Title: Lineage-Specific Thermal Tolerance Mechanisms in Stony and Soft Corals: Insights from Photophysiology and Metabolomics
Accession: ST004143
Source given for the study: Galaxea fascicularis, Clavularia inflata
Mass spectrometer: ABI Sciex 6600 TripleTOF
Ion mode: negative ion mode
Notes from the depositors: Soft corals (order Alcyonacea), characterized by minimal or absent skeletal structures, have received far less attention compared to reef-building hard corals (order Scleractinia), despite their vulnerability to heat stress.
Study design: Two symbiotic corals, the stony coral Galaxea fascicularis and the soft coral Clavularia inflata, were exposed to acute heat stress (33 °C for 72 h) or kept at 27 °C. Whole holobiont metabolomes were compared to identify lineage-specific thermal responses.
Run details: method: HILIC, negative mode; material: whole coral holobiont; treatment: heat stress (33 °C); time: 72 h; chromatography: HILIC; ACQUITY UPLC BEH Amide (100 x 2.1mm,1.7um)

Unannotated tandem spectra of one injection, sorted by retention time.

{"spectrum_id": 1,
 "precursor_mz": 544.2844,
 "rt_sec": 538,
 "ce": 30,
 "mz": [59.0136,131.0829,141.0175,145.0994,238.8936,265.1471,400.0373,481.7704,514.2694,526.2786,527.2451,544.2812],
 "intensity": [28,21,14,14,46,18,24,26,313,81,27,1000]}

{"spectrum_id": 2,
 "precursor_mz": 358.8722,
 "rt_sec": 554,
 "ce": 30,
 "mz": [59.0154,61.9870,78.9610,137.0357,194.9400,198.9545,201.0252,217.0002,217.0078,252.8973,258.8976,258.9168,258.9281,259.9223,260.8611,270.8932,276.9130,276.9445,278.8815,280.8897,298.8937,322.8481,322.8745,340.8300,340.8657],
 "intensity": [327,156,98,91,108,88,149,289,91,123,125,75,100,150,884,128,129,103,104,72,185,153,181,1000,57]}

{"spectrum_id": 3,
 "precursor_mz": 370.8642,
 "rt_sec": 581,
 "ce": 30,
 "mz": [274.8810,292.8909,352.8619],
 "intensity": [787,286,1000]}

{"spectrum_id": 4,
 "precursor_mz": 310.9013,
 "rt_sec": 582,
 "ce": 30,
 "mz": [232.9245,274.8820],
 "intensity": [49,1000]}

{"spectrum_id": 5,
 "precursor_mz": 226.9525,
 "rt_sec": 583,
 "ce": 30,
 "mz": [59.0146,109.0180,123.0078,137.0136,148.9735,153.0053,166.9816,206.9216,208.9380],
 "intensity": [1000,286,192,68,476,71,448,125,584]}

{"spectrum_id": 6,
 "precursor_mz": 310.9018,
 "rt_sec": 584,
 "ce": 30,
 "mz": [232.9250,274.8818],
 "intensity": [42,1000]}

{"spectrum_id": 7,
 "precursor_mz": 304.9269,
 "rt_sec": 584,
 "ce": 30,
 "mz": [61.9905,131.0435,182.9277,226.9491,271.8971,286.9160],
 "intensity": [62,47,62,198,81,1000]}

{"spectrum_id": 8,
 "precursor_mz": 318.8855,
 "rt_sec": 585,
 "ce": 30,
 "mz": [145.0647,145.0993,154.9451,196.9043,238.8968],
 "intensity": [743,1000,177,333,440]}

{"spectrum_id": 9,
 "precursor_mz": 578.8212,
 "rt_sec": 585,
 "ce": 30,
 "mz": [418.8292,418.8478,524.7667,524.8149,542.7759,560.7534,560.7999],
 "intensity": [96,192,215,215,546,222,1000]}

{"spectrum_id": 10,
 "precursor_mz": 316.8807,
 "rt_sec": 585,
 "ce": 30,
 "mz": [61.9867,116.9292,190.9259,194.8971,194.9094,236.9122,256.9658,258.8798,280.8491,280.8885,280.9091,298.8591,298.9097,298.9617],
 "intensity": [103,1000,181,275,991,202,459,422,220,660,330,340,712,340]}

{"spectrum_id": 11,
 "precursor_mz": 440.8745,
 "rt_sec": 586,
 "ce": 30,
 "mz": [59.0153,78.9590,96.9600,258.9363,265.1492,266.1527,267.1389,267.1566,340.8715,340.8861,358.8750,360.8828,378.8275,378.8542,404.8673,422.8250,422.8539,422.8780],
 "intensity": [71,45,66,109,1000,350,347,244,150,93,139,96,99,66,204,101,240,205]}

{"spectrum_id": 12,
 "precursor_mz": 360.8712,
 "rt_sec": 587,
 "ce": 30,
 "mz": [43.0001,59.0142,61.9869,78.9627,96.9628,143.0311,180.9517,198.9587,260.9205,265.1460,276.8795,276.8911,280.8797,298.8785,316.8267,316.8636,342.8675,342.8892],
 "intensity": [315,618,104,78,144,140,157,83,94,1000,97,49,98,354,156,469,460,244]}

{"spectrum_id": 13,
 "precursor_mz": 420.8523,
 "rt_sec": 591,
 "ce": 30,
 "mz": [59.0146,59.0186,78.9565,116.9229,336.8552,338.9194,358.8585,360.8665,360.8911,384.8251,384.8425,384.8984,384.9154,384.9287,402.8302,402.8624,402.8931],
 "intensity": [232,73,101,122,277,208,286,108,215,1000,1000,296,333,370,833,833,379]}

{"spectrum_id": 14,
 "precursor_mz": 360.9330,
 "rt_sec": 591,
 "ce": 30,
 "mz": [43.0000,59.0126,61.9887,96.9586,216.9026,257.9273,260.9153,261.9385,265.1507,274.8859,276.8668,276.8825,278.9398,279.0335,280.8979,282.9631,298.8575,316.8572,342.8658,342.8782,342.8912,360.9288],
 "intensity": [260,426,47,527,292,668,192,64,1000,197,264,396,66,66,664,133,377,423,990,147,73,75]}

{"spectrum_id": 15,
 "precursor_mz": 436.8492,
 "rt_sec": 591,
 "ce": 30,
 "mz": [59.0132,283.2630,318.8869,336.8582,336.8976,340.8742,347.0902,352.8881,360.8715,374.8335,382.8472,400.7839,400.8369,400.8514,418.8275,418.8531,418.8863],
 "intensity": [62,109,668,119,119,480,151,92,154,299,95,98,1000,537,316,715,67]}

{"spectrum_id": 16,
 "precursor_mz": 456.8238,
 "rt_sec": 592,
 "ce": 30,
 "mz": [265.1541,318.8862,340.8715,374.8369,402.8328,402.8594,420.8166,420.8387,420.8733,438.8646],
 "intensity": [156,228,354,232,593,128,1000,558,82,67]}

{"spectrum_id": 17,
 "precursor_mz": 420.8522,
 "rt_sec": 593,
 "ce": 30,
 "mz": [43.0004,59.0129,78.9565,116.9301,274.8739,304.8110,317.8792,320.9000,336.8397,358.8465,358.8639,384.8218,384.8427,384.8805,384.9030,402.8367,402.8563],
 "intensity": [82,367,111,90,344,218,74,298,305,236,458,393,1000,81,837,697,243]}

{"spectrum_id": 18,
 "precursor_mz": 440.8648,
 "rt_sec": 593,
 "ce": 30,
 "mz": [61.9856,96.9656,265.1493,266.1487,267.1496,338.8361,338.9097,340.8663,340.9070,342.8764,360.9323,378.8544,386.8228,396.8557,404.8442,404.9053,422.8296,422.8597,422.8891],
 "intensity": [80,57,825,142,721,107,80,276,81,81,110,141,99,116,239,497,352,1000,117]}

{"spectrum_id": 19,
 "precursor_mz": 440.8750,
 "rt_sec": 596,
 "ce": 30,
 "mz": [265.1476,266.1511,267.1457,340.8623,378.8477,386.8275,404.8380,404.8940,422.8638],
 "intensity": [970,118,488,63,65,43,69,89,1000]}

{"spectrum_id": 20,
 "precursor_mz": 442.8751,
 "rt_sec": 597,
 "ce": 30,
 "mz": [42.9993,61.9896,265.1424,267.1508,269.0975,269.1505,342.8596,360.9377,362.8411,362.8592,380.8204,380.8392,380.8593,380.8881,388.8911,406.8535,424.8174,424.8605,424.9230],
 "intensity": [99,102,140,141,106,106,80,82,82,328,84,168,294,42,128,1000,89,1000,133]}

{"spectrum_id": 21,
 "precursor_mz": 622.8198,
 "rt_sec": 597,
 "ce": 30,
 "mz": [248.9667,248.9812,265.1492,267.1593,471.9520,478.8202,522.8335,542.7948,544.8033,544.8209,560.8190,568.7776,568.8098,568.8446,568.8834,577.8129,586.7993,586.8533,586.9140,604.7450,604.7667,604.8019,604.8210,604.8790],
 "intensity": [78,73,67,54,72,54,156,154,92,133,59,224,200,244,59,139,1000,138,160,117,517,104,66,142]}

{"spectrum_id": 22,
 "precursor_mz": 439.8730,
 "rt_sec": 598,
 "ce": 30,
 "mz": [265.1455,266.1492,403.8488,421.8686],
 "intensity": [1000,938,40,305]}

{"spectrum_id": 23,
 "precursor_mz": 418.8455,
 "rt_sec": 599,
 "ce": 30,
 "mz": [43.0009,59.0152,61.9871,78.9598,80.9152,116.9281,275.8745,294.9119,318.8857,319.8824,336.8930,337.8841,338.8598,340.8682,340.8775,352.8491,352.8684,360.8795,382.8495,382.8671,382.9014,382.9271,400.8194,400.8385,400.9103],
 "intensity": [89,415,85,48,146,117,224,46,795,435,50,99,199,474,199,228,254,103,211,158,264,238,459,1000,162]}

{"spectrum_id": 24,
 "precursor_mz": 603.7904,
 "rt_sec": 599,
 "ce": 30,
 "mz": [61.9868,500.8191,505.8705,523.8557,523.8797,525.7957,549.7970,549.8698,567.7660,567.7801,567.8035,567.8373,567.8553,567.8813,567.9490,585.7713,585.8159],
 "intensity": [146,166,83,170,679,255,1000,130,88,265,265,354,88,265,177,539,808]}

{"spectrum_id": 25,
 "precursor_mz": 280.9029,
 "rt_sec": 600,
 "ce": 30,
 "mz": [59.0159,61.9907,119.0191,178.9875,182.9328,196.8998,196.9097,200.9182,200.9662,202.9265,208.9405,214.9151,218.9845,226.9425,238.9487,262.9001,262.9185,280.9022],
 "intensity": [211,277,144,294,60,62,124,749,187,188,318,1000,391,199,94,214,919,950]}

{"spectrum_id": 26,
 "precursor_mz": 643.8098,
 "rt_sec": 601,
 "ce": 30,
 "mz": [563.8288,567.8278,589.7863,589.8026,598.8077,607.7312,607.7778,607.8108,607.8448,625.7812,625.8096],
 "intensity": [238,185,81,304,136,82,1000,514,103,542,247]}

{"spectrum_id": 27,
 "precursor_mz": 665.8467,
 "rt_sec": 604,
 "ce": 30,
 "mz": [408.3230,408.9243,526.8474,528.8136,544.8359,553.8626,585.7933,585.8324,586.8085,611.7977,611.8491,629.8101,647.7910],
 "intensity": [47,59,113,40,41,55,148,47,42,106,48,1000,74]}

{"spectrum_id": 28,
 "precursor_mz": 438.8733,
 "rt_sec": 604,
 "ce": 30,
 "mz": [265.1479],
 "intensity": [1000]}

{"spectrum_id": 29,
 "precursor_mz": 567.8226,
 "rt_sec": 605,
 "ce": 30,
 "mz": [43.0006,61.9897,265.1527,420.8413,445.9070,446.8369,457.8253,464.8028,464.8700,464.8996,464.9193,487.8214,531.7266,531.8096,531.8404,531.8674,549.7982,549.8246,549.8481,549.8973],
 "intensity": [74,51,133,385,288,462,234,118,721,118,59,60,126,236,378,503,280,1000,152,192]}

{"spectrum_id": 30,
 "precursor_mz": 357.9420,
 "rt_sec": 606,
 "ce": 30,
 "mz": [61.9889,258.9232],
 "intensity": [1000,527]}

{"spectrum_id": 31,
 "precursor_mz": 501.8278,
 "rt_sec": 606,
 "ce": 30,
 "mz": [61.9901,146.9708,398.8324,398.8704,400.8386,407.9142,418.8344,421.8682,422.8538,447.8600,465.8051,465.8329,465.8741,465.9209,483.8461],
 "intensity": [41,42,163,259,120,69,53,88,108,127,125,796,1000,56,437]}

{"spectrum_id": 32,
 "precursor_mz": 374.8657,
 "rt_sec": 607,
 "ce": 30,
 "mz": [59.0135,60.9929,61.9876,78.9196,96.9571,258.9220,274.8819,274.9069,282.9053,292.8918,338.8963,356.8481],
 "intensity": [1000,44,58,57,77,73,97,63,64,143,73,269]}

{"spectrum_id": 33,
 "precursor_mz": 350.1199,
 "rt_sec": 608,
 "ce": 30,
 "mz": [96.9594,265.1465,266.1561],
 "intensity": [45,1000,53]}

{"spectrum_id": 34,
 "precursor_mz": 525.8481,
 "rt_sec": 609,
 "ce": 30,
 "mz": [61.9917,116.9314,376.8935,378.8414,404.9341,422.8536,422.8769,440.8748,444.8438,445.8492,445.8972,489.8085,489.8935,489.9127,507.8192,507.8453,507.8770],
 "intensity": [147,45,443,40,125,1000,384,305,131,88,131,322,482,414,164,140,515]}

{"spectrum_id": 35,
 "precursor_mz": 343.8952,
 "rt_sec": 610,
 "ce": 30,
 "mz": [61.9891,240.9204,258.9236],
 "intensity": [105,61,1000]}

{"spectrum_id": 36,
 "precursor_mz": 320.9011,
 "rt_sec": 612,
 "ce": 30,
 "mz": [43.0000,59.0124,61.9896,78.9165,119.0387,142.9278,236.8905,236.9051,240.1619,254.8750,254.9093,258.9134,260.9077,276.8643,284.8742,284.9090,284.9415,284.9600,302.8802,302.8954,302.9336],
 "intensity": [228,175,233,64,78,125,1000,341,186,115,932,458,116,309,243,162,81,248,433,870,172]}

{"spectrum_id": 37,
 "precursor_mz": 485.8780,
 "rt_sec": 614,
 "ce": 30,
 "mz": [61.9882,265.1514,312.1624,353.8576,354.8627,382.8354,382.9144,386.9280,423.8576,449.8402,449.8633,449.8976,467.8787],
 "intensity": [43,127,49,46,42,44,122,44,94,83,74,94,1000]}

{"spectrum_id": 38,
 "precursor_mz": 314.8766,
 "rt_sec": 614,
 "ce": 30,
 "mz": [61.9879,91.0182,114.9355,116.9277,149.0021,154.9494,192.9048,214.9125,223.0258,232.9319,240.9226,248.9805,255.2292,256.9666,258.9164,260.9245,264.9763,281.0117,296.8716,296.8945,297.0561],
 "intensity": [122,42,56,130,40,69,138,217,237,51,69,1000,198,42,864,259,54,56,454,74,76]}

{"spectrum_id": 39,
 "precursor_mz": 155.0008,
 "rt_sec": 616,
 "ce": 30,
 "mz": [59.0145,136.9357],
 "intensity": [1000,43]}

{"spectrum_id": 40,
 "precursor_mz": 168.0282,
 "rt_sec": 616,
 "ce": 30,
 "mz": [61.9900,132.8716],
 "intensity": [88,1000]}

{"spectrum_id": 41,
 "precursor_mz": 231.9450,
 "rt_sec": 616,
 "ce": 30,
 "mz": [61.9872],
 "intensity": [1000]}

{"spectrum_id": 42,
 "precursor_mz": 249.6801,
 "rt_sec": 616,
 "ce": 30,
 "mz": [249.9775],
 "intensity": [1000]}

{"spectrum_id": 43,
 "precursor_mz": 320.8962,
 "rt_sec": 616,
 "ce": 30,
 "mz": [236.8970,302.8840],
 "intensity": [589,1000]}

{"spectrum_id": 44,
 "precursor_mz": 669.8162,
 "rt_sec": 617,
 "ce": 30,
 "mz": [465.8605,548.8190,548.8501,548.8773,550.8279,550.8500,566.8090,566.8234,566.8494,585.8054,589.8105,593.8339,608.0436,615.8099,615.8569,633.7464,633.7951,651.7735,651.7900,651.8300,651.8536,652.0381],
 "intensity": [61,1000,133,242,146,49,99,166,49,250,201,404,102,205,154,104,873,198,740,284,53,211]}

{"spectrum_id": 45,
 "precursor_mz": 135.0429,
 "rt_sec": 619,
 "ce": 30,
 "mz": [59.9680,61.9888,65.9972,75.9631,76.9702,92.0266,93.0334,98.9517,99.9251,101.9247,116.9533],
 "intensity": [55,234,72,173,1000,164,137,223,813,52,80]}

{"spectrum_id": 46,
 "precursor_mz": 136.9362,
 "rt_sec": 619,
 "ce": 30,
 "mz": [76.9697,93.0376,99.9222],
 "intensity": [878,772,1000]}

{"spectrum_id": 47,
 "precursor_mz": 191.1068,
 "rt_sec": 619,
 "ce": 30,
 "mz": [59.0121,191.1045],
 "intensity": [417,1000]}

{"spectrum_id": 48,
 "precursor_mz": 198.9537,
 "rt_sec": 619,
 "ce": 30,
 "mz": [42.9998,116.9324,136.8645,183.0033],
 "intensity": [635,123,1000,617]}

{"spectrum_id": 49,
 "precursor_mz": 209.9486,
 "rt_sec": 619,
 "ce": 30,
 "mz": [42.0005,61.9891],
 "intensity": [749,1000]}

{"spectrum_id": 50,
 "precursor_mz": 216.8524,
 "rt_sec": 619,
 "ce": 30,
 "mz": [59.0110,61.9917,98.9538,116.9263,137.0253,199.8545],
 "intensity": [91,743,352,382,276,1000]}

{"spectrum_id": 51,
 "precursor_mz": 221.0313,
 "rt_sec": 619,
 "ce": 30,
 "mz": [43.0004,59.0146,61.9884,178.9832],
 "intensity": [244,1000,293,747]}
